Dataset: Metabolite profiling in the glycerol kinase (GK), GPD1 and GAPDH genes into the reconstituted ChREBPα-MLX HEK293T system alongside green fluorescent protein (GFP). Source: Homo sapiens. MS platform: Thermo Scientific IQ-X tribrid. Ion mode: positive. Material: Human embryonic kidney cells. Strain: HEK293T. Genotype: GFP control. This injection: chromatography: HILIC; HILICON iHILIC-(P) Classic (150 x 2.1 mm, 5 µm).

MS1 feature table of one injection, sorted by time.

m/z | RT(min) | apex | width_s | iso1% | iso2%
472.787 | 15.16 | 2.1e5 | 7 | - | -
244.884 | 15.16 | 2.1e5 | 11 | - | -
632.682 | 15.16 | 1.8e5 | 8 | - | -
430.796 | 15.16 | 1.7e5 | 7 | - | -
512.742 | 15.16 | 1.7e5 | 8 | - | -
594.725 | 15.16 | 1.6e5 | 7 | - | -
122.946 | 15.16 | 1.6e5 | 15 | - | -
512.806 | 15.16 | 1.4e5 | 9 | - | -
716.664 | 15.16 | 1.2e5 | 8 | - | -
574.806 | 15.16 | 1.2e5 | 9 | - | -
612.762 | 15.16 | 1.1e5 | 9 | - | -
572.744 | 15.16 | 1.1e5 | 6 | - | -
534.787 | 15.16 | 1.1e5 | 7 | - | -
694.682 | 15.16 | 1.1e5 | 8 | - | -
596.788 | 15.16 | 9.5e4 | 7 | - | -
284.877 | 15.16 | 9.4e4 | 9 | - | -
718.726 | 15.16 | 9.2e4 | 7 | - | -
552.734 | 15.16 | 8.8e4 | 7 | - | -
412.849 | 15.16 | 8.8e4 | 9 | - | -
634.744 | 15.16 | 8.4e4 | 8 | - | -
656.726 | 15.16 | 8.3e4 | 7 | - | -
618.706 | 15.16 | 8.0e4 | 7 | - | -
160.908 | 15.16 | 7.7e4 | 12 | - | -
634.680 | 15.16 | 7.0e4 | 8 | - | -
778.664 | 15.16 | 6.9e4 | 6 | - | -
738.646 | 15.16 | 6.9e4 | 6 | - | -
79.990 | 15.16 | 6.9e4 | 14 | - | -
696.744 | 15.16 | 6.1e4 | 9 | - | -
474.786 | 15.16 | 5.7e4 | 6 | - | -
800.646 | 15.16 | 5.3e4 | 7 | - | -
184.910 | 15.16 | 5.0e4 | 10 | - | -
452.803 | 15.16 | 4.9e4 | 6 | - | -
672.674 | 15.16 | 4.7e4 | 6 | - | -
862.647 | 15.16 | 4.5e4 | 6 | - | -
612.698 | 15.16 | 4.5e4 | 6 | - | -
822.628 | 15.16 | 4.4e4 | 7 | - | -
816.620 | 15.16 | 4.3e4 | 6 | - | -
718.662 | 15.16 | 4.0e4 | 6 | - | -
242.885 | 15.16 | 3.9e4 | 11 | - | -
330.865 | 15.16 | 3.9e4 | 9 | - | -
884.628 | 15.16 | 3.7e4 | 6 | - | -
818.683 | 15.16 | 3.5e4 | 6 | - | -
844.614 | 15.16 | 3.5e4 | 11 | - | -
680.706 | 15.16 | 3.4e4 | 6 | - | -
444.771 | 15.18 | 5.1e5 | 9 | - | -
366.823 | 15.18 | 4.5e5 | 9 | - | -
526.717 | 15.18 | 3.8e5 | 8 | - | -
488.761 | 15.18 | 2.0e5 | 8 | - | -
466.779 | 15.18 | 1.9e5 | 8 | - | -
566.710 | 15.18 | 1.6e5 | 8 | - | -
446.770 | 15.18 | 1.6e5 | 9 | - | -
528.780 | 15.18 | 1.4e5 | 8 | - | -
528.715 | 15.18 | 1.2e5 | 8 | - | -
610.699 | 15.18 | 1.2e5 | 8 | - | -
648.655 | 15.18 | 1.2e5 | 8 | - | -
160.894 | 15.18 | 1.2e5 | 12 | - | -
590.780 | 15.18 | 1.1e5 | 9 | - | -
368.821 | 15.18 | 8.9e4 | 9 | - | -
550.761 | 15.18 | 8.8e4 | 8 | - | -
710.656 | 15.18 | 8.2e4 | 8 | - | -
734.700 | 15.18 | 8.1e4 | 6 | - | -
650.718 | 15.18 | 7.9e4 | 8 | - | -
588.718 | 15.18 | 7.8e4 | 8 | - | -
732.638 | 15.18 | 7.5e4 | 8 | - | -
712.718 | 15.18 | 6.6e4 | 8 | - | -
672.700 | 15.18 | 6.5e4 | 6 | - | -
772.656 | 15.18 | 6.3e4 | 6 | - | -
490.760 | 15.18 | 5.9e4 | 6 | - | -
568.708 | 15.18 | 5.9e4 | 8 | - | -
650.654 | 15.18 | 5.7e4 | 6 | - | -
748.611 | 15.18 | 5.7e4 | 6 | - | -
754.620 | 15.18 | 5.6e4 | 6 | - | -
794.638 | 15.18 | 5.5e4 | 6 | - | -
834.657 | 15.18 | 4.4e4 | 6 | - | -
160.912 | 15.18 | 4.2e4 | 9 | - | -
176.865 | 15.18 | 3.9e4 | 11 | - | -
614.761 | 15.18 | 3.7e4 | 6 | - | -
734.637 | 15.18 | 3.5e4 | 6 | - | -
382.797 | 15.21 | 4.9e5 | 9 | - | -
460.745 | 15.21 | 3.3e5 | 9 | - | -
542.691 | 15.21 | 2.4e5 | 8 | - | -
344.841 | 15.21 | 1.9e5 | 11 | - | -
504.735 | 15.21 | 1.8e5 | 9 | - | -
94.931 | 15.21 | 1.5e5 | 9 | - | -
444.797 | 15.21 | 1.4e5 | 9 | - | -
462.743 | 15.21 | 1.3e5 | 9 | - | -
384.795 | 15.21 | 1.2e5 | 9 | - | -
544.689 | 15.21 | 1.1e5 | 8 | - | -
628.736 | 15.21 | 1.1e5 | 9 | - | -
582.684 | 15.21 | 1.0e5 | 8 | - | -
566.736 | 15.21 | 9.8e4 | 9 | - | -
666.692 | 15.21 | 9.1e4 | 8 | - | -
626.673 | 15.21 | 9.1e4 | 8 | - | -
164.898 | 15.21 | 8.0e4 | 12 | - | -
750.674 | 15.21 | 7.9e4 | 8 | - | -
688.674 | 15.21 | 7.9e4 | 8 | - | -
664.630 | 15.21 | 7.2e4 | 8 | - | -
726.629 | 15.21 | 7.1e4 | 8 | - | -
728.692 | 15.21 | 6.9e4 | 8 | - | -
256.861 | 15.21 | 6.0e4 | 9 | - | -
